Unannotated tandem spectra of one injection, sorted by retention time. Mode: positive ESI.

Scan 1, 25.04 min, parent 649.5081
81.0677	29
95.0840	62
107.0858	17
109.1017	52
123.1159	35
135.1193	26
149.1317	49
161.1317	18
163.1465	48
177.1661	21
203.1850	17
271.2406	79
273.2570	100
274.2575	17

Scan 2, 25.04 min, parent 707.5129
373.2570	3
417.2681	3
707.5204	100

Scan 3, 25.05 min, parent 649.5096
81.0695	37
95.0848	43
109.1020	43
121.1004	31
123.1168	43
135.1151	39
137.1312	26
147.1152	21
149.1326	56
163.1487	53
177.1650	25
271.2441	65
273.2564	100
649.5159	65

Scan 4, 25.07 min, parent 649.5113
81.0696	28
95.0845	45
109.1021	57
121.1013	31
123.1170	46
135.1170	48
137.1310	28
149.1328	71
163.1477	33
177.1638	26
271.2417	88
272.2490	26
273.2570	100
649.5139	77

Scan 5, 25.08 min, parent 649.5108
81.0689	37
95.0847	53
107.0852	28
109.1011	60
121.1021	37
123.1146	42
135.1165	49
137.1331	26
149.1327	53
163.1481	44
177.1632	34
271.2415	88
273.2589	100
649.5197	79

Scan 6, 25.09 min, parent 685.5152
81.0705	13
95.0854	23
109.0981	21
135.1149	26
137.1335	14
149.1299	35
163.1458	22
177.1623	21
191.1769	13
203.1785	13
217.1947	20
271.2541	12
273.2578	100
649.4932	11

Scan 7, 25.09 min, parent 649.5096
81.0686	37
95.0846	63
107.0852	24
109.1009	66
121.1015	44
123.1168	45
135.1159	49
149.1325	63
163.1488	61
175.1509	24
177.1632	38
271.2417	89
273.2582	100
274.2604	24

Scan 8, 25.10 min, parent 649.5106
81.0699	31
95.0848	58
109.1013	45
121.1017	32
123.1170	30
135.1174	32
137.1317	27
149.1313	60
163.1485	38
177.1672	24
271.2424	83
273.2565	100
274.2631	27
649.5191	78

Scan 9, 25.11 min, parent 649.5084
81.0707	42
95.0852	60
109.1009	47
121.1004	32
123.1160	43
135.1187	31
137.1330	21
149.1313	45
163.1478	42
177.1665	27
217.1990	18
271.2422	86
273.2567	100
274.2628	21

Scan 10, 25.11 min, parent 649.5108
81.0690	32
95.0870	44
109.1008	42
121.1018	29
123.1166	30
135.1160	27
137.1332	23
149.1323	53
163.1486	30
177.1644	19
271.2419	77
273.2585	100
274.2632	19
649.5191	73

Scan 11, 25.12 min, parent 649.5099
81.0702	42
95.0846	51
107.0850	26
109.1007	51
121.1019	26
123.1182	49
135.1170	38
137.1323	28
149.1329	54
163.1496	27
177.1643	33
271.2426	93
273.2565	100
649.5125	82

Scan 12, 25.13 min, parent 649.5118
81.0695	32
95.0849	51
109.1013	57
121.1011	21
123.1175	38
135.1155	31
137.1338	21
149.1324	50
163.1466	31
177.1631	28
217.1920	23
271.2419	82
273.2585	100
649.5177	68

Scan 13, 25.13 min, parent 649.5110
81.0694	41
95.0855	58
109.1009	54
121.1018	31
123.1161	60
135.1168	35
149.1334	67
163.1473	53
217.1957	26
271.2408	93
272.2447	27
273.2552	100
274.2574	23
649.5185	92

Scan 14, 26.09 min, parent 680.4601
551.3472	7
607.3999	30
608.3898	17
608.5035	5
609.4105	5
663.4487	100
663.6673	5
664.4548	31
665.4798	13
666.5128	6

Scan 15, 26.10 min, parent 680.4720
467.3185	4
551.3318	11
551.3908	12
607.3884	30
608.4012	18
609.4257	5
663.4534	100
663.6238	7
664.4581	45
665.4585	13
665.7100	6

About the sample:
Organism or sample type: Eremophila galeata
Instrument: micrOTOF-Q II
Sample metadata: phylogenetic clade: h11; material: leaf extract; setting: eremean
Data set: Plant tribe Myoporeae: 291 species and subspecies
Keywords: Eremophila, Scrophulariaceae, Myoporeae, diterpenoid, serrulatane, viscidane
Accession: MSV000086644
